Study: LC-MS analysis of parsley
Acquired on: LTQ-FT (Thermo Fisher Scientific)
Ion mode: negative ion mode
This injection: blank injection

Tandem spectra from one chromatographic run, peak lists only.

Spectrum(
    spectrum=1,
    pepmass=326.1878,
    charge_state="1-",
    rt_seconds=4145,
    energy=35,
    peaks={169.9387: 112, 171.0668: 33, 182.9882: 960, 183.9823: 1000, 185.0642: 383, 186.0831: 127, 197.1225: 29, 198.0877: 21, 199.0499: 77, 213.1316: 22, 215.8844: 21, 225.1141: 33, 263.3104: 22, 284.2109: 38, 286.1367: 23, 290.1603: 33, 307.3495: 61, 308.2048: 89, 309.1353: 53, 310.3108: 41}
)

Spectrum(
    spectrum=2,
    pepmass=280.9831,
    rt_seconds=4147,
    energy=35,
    peaks={96.8639: 69, 98.8553: 52, 104.9838: 44, 182.9604: 23, 196.9663: 39, 202.8136: 58, 213.2102: 37, 218.9846: 27, 221.8567: 27, 235.1804: 159, 237.0880: 679, 239.0504: 29, 253.1055: 139, 263.2079: 1000, 265.0326: 807}
)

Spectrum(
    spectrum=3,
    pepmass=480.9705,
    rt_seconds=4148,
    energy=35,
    peaks={168.9325: 472, 194.9366: 132, 219.1156: 152, 245.1183: 448, 255.8955: 155, 267.2304: 323, 271.1434: 114, 281.0345: 1000, 285.1015: 117, 331.1422: 967, 361.4080: 248, 367.3964: 251, 413.4007: 132, 423.5051: 315, 428.1958: 158, 434.9248: 759, 437.3561: 649, 453.0579: 211, 454.1237: 127, 461.2146: 163, 462.4293: 403, 463.3618: 182}
)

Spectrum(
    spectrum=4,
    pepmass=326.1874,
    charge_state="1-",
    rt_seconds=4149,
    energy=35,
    peaks={169.9472: 26, 183.0055: 926, 183.9653: 1000, 184.9964: 488, 186.0794: 155, 197.2067: 39, 198.8126: 120, 211.9803: 42, 212.9512: 56, 219.2456: 20, 265.3171: 23, 267.1741: 31, 268.9685: 31, 281.2780: 130, 282.1045: 87, 282.9926: 37, 290.0122: 22, 307.1387: 23, 308.2621: 95, 309.3137: 83}
)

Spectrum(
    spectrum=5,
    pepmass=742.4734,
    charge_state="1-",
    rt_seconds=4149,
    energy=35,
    peaks={254.1492: 39, 277.1203: 160, 278.3278: 59, 281.1709: 104, 397.3651: 77, 411.7752: 46, 454.2513: 148, 505.3189: 1000, 506.2723: 845, 515.9019: 39, 596.4904: 33, 632.2206: 52, 637.7938: 51, 642.1982: 34, 658.2443: 39, 677.3969: 37, 680.1716: 50, 696.7095: 83, 706.5541: 55, 715.4117: 41, 722.9193: 39, 725.0143: 82}
)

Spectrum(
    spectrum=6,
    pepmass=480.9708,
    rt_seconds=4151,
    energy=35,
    peaks={167.0549: 127, 169.0160: 272, 215.9933: 182, 219.1221: 558, 269.1171: 287, 281.0145: 1000, 331.0078: 626, 361.0891: 139, 397.1385: 93, 419.1778: 241, 423.3078: 172, 434.0297: 90, 435.2884: 725, 436.3000: 272, 437.4830: 329, 439.0918: 112, 448.2942: 104, 450.2293: 123, 462.2568: 95, 463.2027: 879, 464.2771: 142, 465.4058: 90}
)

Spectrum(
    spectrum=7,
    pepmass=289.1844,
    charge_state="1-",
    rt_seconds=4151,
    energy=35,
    peaks={271.2977: 1000, 273.2474: 31}
)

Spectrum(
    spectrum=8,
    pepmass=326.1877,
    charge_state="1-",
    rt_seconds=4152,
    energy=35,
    peaks={182.9822: 788, 184.0826: 1000, 185.0884: 397, 186.0905: 70, 261.2726: 71, 268.3015: 36, 281.3072: 28, 282.2641: 71, 289.2325: 56, 296.2833: 26, 308.3562: 55, 309.2947: 41}
)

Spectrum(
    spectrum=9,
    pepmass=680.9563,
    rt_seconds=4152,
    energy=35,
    peaks={281.0380: 1000, 281.7578: 474, 319.2133: 271, 380.9176: 862, 411.1959: 693, 457.0887: 656, 479.5077: 391, 481.1590: 258, 491.8607: 236, 495.2470: 258, 502.2691: 258, 507.5266: 258, 548.9252: 324, 550.6135: 214, 585.3770: 302, 617.4379: 258, 622.8005: 191, 623.6655: 170, 635.2217: 434, 639.7568: 391, 649.4151: 565, 663.0384: 170}
)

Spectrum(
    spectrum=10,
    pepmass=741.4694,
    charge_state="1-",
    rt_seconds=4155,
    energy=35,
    peaks={253.2853: 23, 277.2226: 146, 505.2852: 1000, 597.6894: 22, 657.0556: 74, 673.2320: 24, 681.6588: 25, 694.7685: 32, 723.0394: 23}
)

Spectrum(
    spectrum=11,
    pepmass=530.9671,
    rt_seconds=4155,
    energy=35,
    peaks={201.9282: 147, 245.2892: 333, 269.0652: 262, 280.8874: 1000, 308.1677: 350, 331.0253: 782, 420.0434: 127, 434.2394: 604, 435.0147: 310, 441.0419: 267, 459.3621: 115, 461.2000: 141, 470.3389: 233, 471.3947: 428, 484.7841: 608, 486.9719: 326, 491.0730: 171, 494.2869: 300, 496.5273: 141, 498.6564: 242, 513.0358: 125, 522.1855: 239}
)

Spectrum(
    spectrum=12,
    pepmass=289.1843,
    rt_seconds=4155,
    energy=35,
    peaks={271.2102: 1000, 273.2552: 29}
)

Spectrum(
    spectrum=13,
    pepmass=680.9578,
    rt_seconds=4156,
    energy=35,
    peaks={218.7566: 300, 280.8759: 1000, 369.2061: 164, 379.2702: 155, 381.2245: 164, 415.3395: 144, 423.3104: 161, 431.1213: 715, 447.1862: 215, 494.4021: 242, 495.1249: 269, 549.1473: 153, 596.2836: 161, 601.2591: 279, 617.7508: 164, 623.2003: 161, 634.9024: 829, 636.1734: 270, 644.1624: 236, 660.8074: 191, 662.5785: 234, 663.5704: 320}
)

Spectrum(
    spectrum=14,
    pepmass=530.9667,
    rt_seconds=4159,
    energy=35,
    peaks={173.0740: 297, 265.2119: 389, 269.0293: 417, 280.9399: 1000, 301.2791: 293, 303.0323: 385, 313.3828: 297, 331.0234: 966, 347.2593: 298, 380.3995: 343, 381.1924: 576, 431.4070: 639, 434.3150: 535, 435.2565: 906, 445.4148: 610, 462.9601: 811, 485.1352: 741, 487.2006: 362, 495.0974: 706, 502.7648: 389, 510.9057: 661, 512.7792: 283}
)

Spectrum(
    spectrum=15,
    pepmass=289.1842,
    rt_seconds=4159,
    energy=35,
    peaks={244.9848: 27, 271.2472: 1000, 273.2249: 30}
)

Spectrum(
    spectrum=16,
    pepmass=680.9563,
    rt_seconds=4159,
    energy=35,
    peaks={269.1832: 265, 279.2035: 498, 331.1549: 310, 369.3447: 418, 431.2697: 337, 443.0443: 354, 456.2521: 223, 480.9495: 678, 577.2745: 348, 578.1318: 433, 600.7482: 236, 615.9032: 581, 618.3545: 491, 620.0755: 1000, 621.4272: 335, 632.6454: 221, 635.1801: 231, 642.3430: 456, 645.0540: 297, 655.2336: 623, 657.7692: 367, 665.2474: 348}
)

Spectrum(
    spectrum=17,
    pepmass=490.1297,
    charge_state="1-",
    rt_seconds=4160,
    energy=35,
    peaks={315.3329: 25, 388.9765: 25, 402.0064: 29, 443.4448: 60, 444.4616: 38, 454.2603: 1000, 470.1408: 40, 471.3997: 29, 472.1732: 76, 473.0042: 23}
)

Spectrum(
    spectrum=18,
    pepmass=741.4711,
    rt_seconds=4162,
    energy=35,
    peaks={413.3285: 24, 427.0358: 30, 505.3782: 1000, 522.9361: 33, 637.0558: 50, 657.0023: 38, 695.0374: 41, 697.9052: 22, 721.2763: 44, 722.2278: 21, 723.5133: 44}
)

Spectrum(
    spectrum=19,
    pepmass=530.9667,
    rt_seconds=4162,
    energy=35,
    peaks={168.9688: 400, 269.1447: 449, 281.1324: 588, 282.1470: 185, 331.0607: 1000, 381.1273: 726, 381.9260: 149, 401.1831: 204, 435.1639: 445, 446.1223: 173, 462.3671: 240, 469.4982: 165, 478.8141: 165, 482.0342: 185, 485.6949: 155, 487.1893: 234, 493.7831: 437, 495.0614: 347, 498.5997: 246, 508.5943: 544, 512.4258: 665, 513.3574: 690}
)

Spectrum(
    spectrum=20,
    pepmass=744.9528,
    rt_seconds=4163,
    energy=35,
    peaks={256.1596: 27, 277.2687: 135, 278.3365: 70, 279.2968: 59, 280.3414: 62, 381.8983: 22, 413.3124: 35, 415.4536: 27, 438.4593: 21, 464.4904: 25, 490.4811: 24, 500.8291: 29, 507.2643: 502, 508.3286: 909, 509.2742: 23, 530.1741: 22, 556.9845: 23, 681.0124: 1000, 698.5605: 36, 699.7577: 66, 726.2488: 30, 727.0392: 57}
)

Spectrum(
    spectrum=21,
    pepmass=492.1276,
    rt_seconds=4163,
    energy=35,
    peaks={296.0195: 22, 343.0042: 34, 391.2804: 62, 432.3456: 43, 444.2832: 56, 445.3297: 587, 446.3390: 152, 448.1236: 61, 454.3351: 317, 456.1648: 1000, 474.0281: 111, 475.4645: 40}
)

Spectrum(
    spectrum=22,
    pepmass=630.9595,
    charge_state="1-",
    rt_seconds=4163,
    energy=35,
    peaks={254.8798: 284, 281.0717: 323, 331.1107: 259, 349.1206: 180, 357.3809: 102, 381.0299: 690, 382.1808: 137, 430.6663: 197, 480.9846: 652, 490.8257: 427, 491.4432: 302, 501.8886: 184, 535.2831: 227, 546.4271: 105, 571.6136: 390, 584.3478: 552, 585.1995: 239, 586.4457: 442, 594.7719: 413, 610.9590: 565, 612.8199: 1000, 621.3814: 204}
)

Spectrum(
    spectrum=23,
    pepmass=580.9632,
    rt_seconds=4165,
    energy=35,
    peaks={215.0488: 225, 221.9913: 400, 269.1100: 262, 280.9675: 375, 317.9904: 345, 319.1007: 316, 331.0947: 534, 349.8875: 198, 465.1430: 234, 493.6008: 192, 494.4624: 316, 497.2253: 150, 506.5992: 184, 513.1122: 338, 519.0541: 208, 536.4861: 317, 542.6959: 645, 546.9107: 646, 548.2083: 219, 557.4632: 1000, 561.4147: 348, 562.3176: 597}
)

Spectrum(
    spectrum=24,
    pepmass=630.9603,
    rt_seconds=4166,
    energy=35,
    peaks={235.0686: 326, 260.0881: 193, 281.0603: 206, 315.0012: 226, 331.1149: 505, 371.4089: 184, 375.0831: 156, 381.2214: 338, 399.3091: 232, 414.3091: 339, 430.9445: 362, 469.3672: 293, 499.4542: 353, 533.2383: 191, 541.5107: 207, 542.6436: 252, 549.6706: 355, 551.6638: 219, 562.4818: 193, 587.3985: 332, 612.8314: 1000, 613.6450: 350}
)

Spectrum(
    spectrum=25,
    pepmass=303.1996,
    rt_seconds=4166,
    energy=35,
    peaks={285.2176: 1000, 287.1996: 35}
)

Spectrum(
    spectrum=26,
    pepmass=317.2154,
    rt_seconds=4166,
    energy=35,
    peaks={270.9971: 30, 273.1372: 30, 299.1942: 1000, 301.2298: 32}
)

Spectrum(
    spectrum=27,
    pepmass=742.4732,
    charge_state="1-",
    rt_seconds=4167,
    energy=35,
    peaks={226.9706: 45, 255.2080: 28, 278.3012: 108, 397.1857: 56, 414.2107: 26, 461.1992: 32, 488.2563: 53, 503.0847: 45, 505.3041: 1000, 506.2928: 949, 578.0280: 65, 634.9716: 59, 658.0875: 132, 664.2496: 73, 695.6158: 39, 696.2626: 135, 704.3317: 39, 722.5479: 41, 723.7931: 178, 724.4642: 61, 725.0837: 47, 726.9625: 27}
)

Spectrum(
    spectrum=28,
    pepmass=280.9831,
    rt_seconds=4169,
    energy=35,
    peaks={183.1006: 45, 208.0555: 26, 221.1070: 99, 223.1936: 37, 234.9720: 35, 236.0373: 92, 237.1844: 563, 239.1368: 112, 241.1386: 28, 263.1135: 546, 265.1321: 1000, 266.2380: 99}
)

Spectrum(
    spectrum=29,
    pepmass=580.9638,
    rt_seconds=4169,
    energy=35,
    peaks={169.0656: 458, 280.9265: 601, 380.8451: 252, 387.6782: 388, 407.2102: 285, 411.3149: 261, 431.1483: 655, 490.8077: 248, 491.4261: 382, 495.6978: 253, 513.0925: 468, 517.0479: 227, 519.4184: 355, 531.2849: 368, 534.3047: 914, 537.6824: 263, 549.2256: 465, 551.0640: 267, 560.6918: 1000, 561.3244: 443, 562.3513: 272, 563.3668: 380}
)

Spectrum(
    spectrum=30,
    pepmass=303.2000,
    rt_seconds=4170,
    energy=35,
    peaks={285.2072: 1000}
)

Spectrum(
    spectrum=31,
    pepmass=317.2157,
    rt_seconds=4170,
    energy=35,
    peaks={98.9188: 21, 271.0767: 23, 273.2086: 34, 299.2439: 1000, 301.2369: 26}
)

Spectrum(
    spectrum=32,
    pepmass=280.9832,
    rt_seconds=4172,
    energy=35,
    peaks={96.8927: 50, 99.0642: 25, 128.9758: 78, 177.1972: 43, 193.0264: 95, 197.1743: 76, 213.0757: 23, 237.0379: 701, 239.2258: 174, 248.1511: 71, 254.0400: 31, 261.1679: 83, 263.1209: 868, 265.1657: 1000}
)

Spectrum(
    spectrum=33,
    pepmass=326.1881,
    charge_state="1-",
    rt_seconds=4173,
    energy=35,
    peaks={182.9524: 719, 183.9483: 1000, 184.9789: 362, 186.0211: 204, 197.2075: 32, 198.1471: 26, 262.3084: 62, 262.9949: 21, 281.2918: 39, 282.3043: 53, 307.2249: 61, 308.3046: 58}
)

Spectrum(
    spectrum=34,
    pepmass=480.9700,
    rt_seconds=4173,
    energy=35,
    peaks={169.0392: 368, 219.0776: 222, 221.9346: 84, 225.8674: 152, 226.9265: 97, 232.1039: 133, 245.1171: 107, 281.2208: 1000, 321.0681: 155, 331.0170: 773, 334.1779: 173, 336.0828: 93, 375.4513: 202, 435.0233: 525, 437.2199: 119, 444.4160: 172, 447.6935: 74, 452.3498: 120, 460.2826: 70, 461.2122: 193, 462.3310: 681, 463.2753: 130}
)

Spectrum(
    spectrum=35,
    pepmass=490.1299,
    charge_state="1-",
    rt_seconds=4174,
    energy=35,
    peaks={416.1479: 21, 443.1778: 61, 444.3414: 77, 445.4870: 77, 452.1576: 44, 454.2046: 1000, 470.0866: 32, 471.6955: 36, 473.3206: 31}
)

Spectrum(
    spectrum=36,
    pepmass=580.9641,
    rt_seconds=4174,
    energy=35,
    peaks={218.9970: 128, 222.7578: 97, 281.0682: 290, 322.0524: 115, 330.8669: 422, 334.0964: 81, 380.8882: 1000, 415.2104: 134, 420.9588: 117, 425.4458: 112, 483.8392: 113, 506.8064: 142, 513.0036: 76, 523.4815: 92, 534.9881: 194, 536.0649: 193, 537.4114: 185, 547.4882: 90, 561.1512: 137, 562.3541: 122, 563.3795: 84, 571.7244: 220}
)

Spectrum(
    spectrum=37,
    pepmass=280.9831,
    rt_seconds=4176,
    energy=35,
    peaks={121.0939: 26, 130.8827: 41, 155.1242: 20, 165.0984: 49, 177.0423: 69, 178.9068: 22, 201.0879: 53, 212.9031: 38, 235.1931: 86, 235.9797: 72, 237.0755: 1000, 239.1688: 119, 252.1000: 36, 253.2504: 23, 253.8688: 32, 260.9766: 42, 263.1030: 908, 265.0472: 937, 265.9056: 22, 277.2315: 45}
)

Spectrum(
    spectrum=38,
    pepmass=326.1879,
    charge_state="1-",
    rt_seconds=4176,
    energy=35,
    peaks={183.0237: 867, 184.0184: 1000, 185.1356: 393, 186.1309: 122, 199.0746: 23, 261.2376: 107, 282.2983: 34, 307.1714: 35, 308.1572: 45}
)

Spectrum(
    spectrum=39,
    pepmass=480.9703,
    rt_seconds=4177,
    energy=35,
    peaks={169.0213: 1000, 171.1031: 129, 227.7557: 122, 249.0850: 111, 259.1380: 237, 280.9916: 711, 330.9599: 752, 337.3435: 128, 352.9152: 388, 364.2603: 281, 392.9182: 256, 400.1966: 182, 418.9316: 173, 420.2429: 124, 431.3772: 118, 434.4859: 440, 435.4421: 297, 437.4010: 323, 445.3237: 395, 461.1505: 201, 462.3891: 363, 463.2903: 670}
)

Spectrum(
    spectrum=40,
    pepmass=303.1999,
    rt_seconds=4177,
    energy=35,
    peaks={285.2337: 1000, 287.2263: 30}
)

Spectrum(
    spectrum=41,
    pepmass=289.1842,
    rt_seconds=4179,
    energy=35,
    peaks={271.2412: 1000, 273.3260: 29}
)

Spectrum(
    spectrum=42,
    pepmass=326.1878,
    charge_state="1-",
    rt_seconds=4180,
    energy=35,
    peaks={182.9842: 745, 183.9360: 1000, 185.0303: 276, 186.0640: 81, 197.2001: 28, 261.2309: 115, 262.2693: 135, 281.2904: 25, 307.3716: 36, 309.2146: 27}
)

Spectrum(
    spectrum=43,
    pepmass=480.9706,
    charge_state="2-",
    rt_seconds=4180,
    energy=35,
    peaks={166.9653: 183, 168.9544: 1000, 245.0459: 255, 268.9804: 390, 273.1520: 199, 281.0724: 956, 330.8659: 266, 340.4351: 307, 345.2226: 291, 353.1996: 169, 401.3170: 282, 412.8675: 141, 414.2179: 150, 415.2414: 201, 433.4793: 161, 434.4276: 421, 436.8396: 504, 437.8278: 233, 443.6552: 267, 444.6222: 334, 445.3044: 252, 463.4151: 593}
)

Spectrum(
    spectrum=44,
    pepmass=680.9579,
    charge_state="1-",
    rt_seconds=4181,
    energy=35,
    peaks={219.0020: 1000, 268.8999: 331, 281.0920: 434, 331.1300: 933, 367.2027: 209, 370.3220: 331, 381.0054: 282, 427.4516: 619, 431.0720: 593, 452.4368: 159, 497.3972: 136, 531.5424: 260, 567.8184: 406, 583.0669: 547, 600.6367: 268, 635.4054: 201, 645.2644: 621, 648.6697: 179, 658.2072: 229, 661.3743: 189, 663.0715: 150, 663.7225: 321}
)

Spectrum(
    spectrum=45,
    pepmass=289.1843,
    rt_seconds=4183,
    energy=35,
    peaks={271.1996: 1000}
)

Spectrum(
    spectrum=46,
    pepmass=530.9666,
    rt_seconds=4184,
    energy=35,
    peaks={190.0972: 142, 206.0473: 229, 213.9312: 172, 241.2695: 172, 276.7493: 245, 287.2331: 368, 314.2648: 142, 331.1421: 1000, 371.3701: 490, 378.2492: 142, 381.1414: 598, 411.0474: 283, 434.4266: 372, 435.1109: 309, 462.1896: 153, 471.4566: 137, 485.3384: 193, 486.2294: 499, 487.1302: 687, 513.2559: 479, 515.2968: 382, 519.0507: 163}
)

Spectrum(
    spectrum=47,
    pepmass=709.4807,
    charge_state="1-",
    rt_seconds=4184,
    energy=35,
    peaks={279.2337: 1000, 280.2931: 807, 300.3497: 27, 430.2565: 23, 440.4029: 47, 447.1276: 262, 448.3550: 80, 519.0218: 22, 663.4097: 78, 666.7972: 21, 690.0281: 72, 692.1494: 290, 693.6703: 48}
)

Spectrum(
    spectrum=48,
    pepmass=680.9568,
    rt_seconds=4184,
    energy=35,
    peaks={251.0526: 218, 269.0450: 234, 281.2947: 794, 305.9990: 203, 331.1440: 155, 402.8500: 393, 431.1633: 293, 467.3266: 123, 481.2640: 230, 516.2015: 203, 587.6769: 547, 618.9571: 218, 622.5771: 219, 637.0811: 1000, 637.8162: 557, 638.6580: 171, 643.4197: 155, 644.5894: 589, 645.4009: 171, 654.0829: 155, 661.6066: 738, 663.8841: 712}
)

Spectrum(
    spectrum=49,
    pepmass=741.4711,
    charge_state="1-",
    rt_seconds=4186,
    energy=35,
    peaks={277.2931: 130, 279.3357: 53, 280.1136: 27, 413.4253: 34, 505.3335: 1000, 656.8259: 66, 697.5555: 33, 698.2427: 33}
)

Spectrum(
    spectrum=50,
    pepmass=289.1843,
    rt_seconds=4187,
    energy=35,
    peaks={271.2039: 1000, 273.2651: 26}
)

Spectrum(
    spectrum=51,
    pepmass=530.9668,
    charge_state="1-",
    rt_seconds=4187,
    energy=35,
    peaks={169.1131: 505, 269.0801: 163, 280.9068: 216, 331.1495: 1000, 339.4028: 199, 345.1359: 158, 357.1229: 280, 381.1609: 565, 402.3316: 181, 403.3151: 146, 441.0682: 181, 445.2407: 214, 462.9885: 172, 470.1339: 169, 485.0534: 668, 494.2488: 156, 495.3376: 520, 510.9969: 430, 512.2501: 159, 513.0919: 294, 516.3306: 177, 521.7878: 259}
)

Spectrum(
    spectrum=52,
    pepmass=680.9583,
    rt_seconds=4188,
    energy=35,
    peaks={225.7863: 176, 227.1334: 294, 281.0424: 638, 325.1673: 216, 331.1362: 168, 401.0310: 229, 419.1755: 858, 431.1766: 361, 445.5054: 509, 481.4785: 438, 513.9257: 250, 566.5429: 578, 601.2396: 1000, 602.7661: 168, 612.6011: 603, 620.2026: 152, 634.9780: 475, 641.0482: 216, 645.2375: 406, 662.0838: 329, 663.3690: 785, 674.9255: 440}
)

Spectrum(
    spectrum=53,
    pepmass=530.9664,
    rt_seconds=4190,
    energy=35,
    peaks={231.1260: 203, 269.0653: 171, 281.0510: 916, 331.1833: 667, 355.1644: 328, 362.0396: 204, 363.1834: 227, 380.9668: 351, 384.4494: 239, 449.9199: 230, 470.4115: 694, 471.2083: 217, 473.1686: 345, 482.9471: 220, 484.2469: 680, 485.0868: 372, 486.1846: 636, 487.2421: 220, 488.3787: 157, 494.2024: 292, 509.4844: 1000, 513.5392: 352}
)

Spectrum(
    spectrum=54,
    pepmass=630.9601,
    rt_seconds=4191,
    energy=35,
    peaks={251.1807: 183, 329.7853: 315, 381.2831: 448, 383.1208: 247, 393.3448: 181, 420.8992: 261, 430.9135: 1000, 436.4803: 182, 487.5277: 248, 492.5779: 289, 523.0247: 296, 543.2575: 280, 563.3550: 163, 571.0422: 489, 585.2566: 280, 586.3284: 709, 587.1080: 383, 591.2006: 577, 593.0204: 315, 601.6222: 726, 607.9368: 431, 612.7571: 562}
)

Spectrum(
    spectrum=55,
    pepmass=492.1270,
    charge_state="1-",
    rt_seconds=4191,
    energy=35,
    peaks={292.9178: 99, 324.0999: 27, 341.0945: 32, 417.9944: 21, 445.2832: 395, 446.2493: 318, 448.0574: 45, 454.2010: 579, 456.1319: 1000, 474.2688: 61}
)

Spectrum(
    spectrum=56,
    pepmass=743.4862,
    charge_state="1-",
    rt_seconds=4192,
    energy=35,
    peaks={507.2235: 50, 508.3021: 141, 509.3936: 89, 518.4845: 37, 680.9667: 1000, 707.5764: 21, 708.7406: 23, 724.8556: 27, 728.0159: 22}
)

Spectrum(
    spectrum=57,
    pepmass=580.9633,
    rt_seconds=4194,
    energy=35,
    peaks={251.2638: 151, 268.9710: 222, 281.0804: 1000, 310.6927: 254, 331.1096: 428, 365.0692: 270, 393.2700: 151, 453.4607: 218, 485.5673: 140, 489.3967: 454, 512.8322: 131, 519.6230: 160, 523.0443: 441, 534.1638: 450, 535.0394: 167, 536.3253: 354, 537.3257: 265, 542.2867: 141, 553.3699: 135, 556.0765: 152, 563.1071: 252, 571.7703: 318}
)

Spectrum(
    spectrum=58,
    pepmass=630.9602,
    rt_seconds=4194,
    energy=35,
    peaks={268.9874: 279, 319.2169: 1000, 330.9363: 310, 349.4038: 295, 371.4156: 244, 381.0519: 241, 385.3905: 152, 456.2391: 172, 467.6745: 183, 474.5814: 152, 511.9776: 336, 516.2557: 295, 539.3043: 224, 549.9326: 496, 562.1599: 162, 566.0637: 181, 584.3221: 298, 586.2394: 451, 587.2540: 338, 611.1122: 189, 612.5068: 203, 613.2403: 856}
)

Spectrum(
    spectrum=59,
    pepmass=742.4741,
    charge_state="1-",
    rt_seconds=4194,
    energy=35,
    peaks={226.9783: 48, 277.8860: 108, 321.9682: 33, 412.2764: 70, 414.2830: 69, 456.4366: 21, 488.3444: 44, 505.3873: 1000, 506.3250: 911, 507.3314: 49, 510.6902: 42, 638.1838: 51, 651.2372: 27, 670.3525: 43, 696.0755: 56, 698.5950: 95, 714.6193: 26, 724.0425: 88, 725.1098: 69}
)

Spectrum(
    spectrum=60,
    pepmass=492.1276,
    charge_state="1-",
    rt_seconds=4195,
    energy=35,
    peaks={183.0080: 32, 212.1434: 27, 240.1466: 22, 253.9542: 23, 324.3010: 41, 344.9553: 29, 353.3289: 28, 411.3722: 28, 412.8765: 28, 433.2688: 43, 434.5221: 56, 445.3727: 568, 446.3663: 410, 447.7230: 34, 449.2223: 30, 454.2103: 417, 455.0356: 24, 456.2987: 1000, 457.4034: 31, 473.4348: 30, 474.3249: 179}
)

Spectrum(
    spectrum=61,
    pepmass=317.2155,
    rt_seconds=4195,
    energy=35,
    peaks={299.2220: 1000, 301.1032: 31}
)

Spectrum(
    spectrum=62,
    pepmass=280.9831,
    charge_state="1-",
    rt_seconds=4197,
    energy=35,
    peaks={98.9567: 74, 119.0084: 22, 193.1601: 95, 209.2650: 105, 212.9682: 94, 219.0990: 200, 223.1002: 26, 224.0304: 26, 232.9371: 26, 234.8691: 63, 237.1697: 701, 239.2771: 59, 249.2258: 31, 251.9286: 26, 260.9609: 130, 263.1480: 859, 265.1119: 1000}
)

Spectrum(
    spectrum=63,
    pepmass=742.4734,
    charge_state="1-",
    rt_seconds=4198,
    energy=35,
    peaks={253.2399: 53, 277.3080: 54, 278.2637: 113, 279.3261: 56, 311.2780: 41, 355.2228: 44, 391.3888: 32, 505.3201: 1000, 506.2357: 857, 506.9348: 26, 530.0136: 35, 544.3430: 135, 568.3297: 44, 626.9914: 44, 631.8718: 83, 653.3489: 89, 654.0419: 40, 670.2548: 60, 674.6262: 83, 679.1404: 63, 696.2487: 234, 699.3206: 27}
)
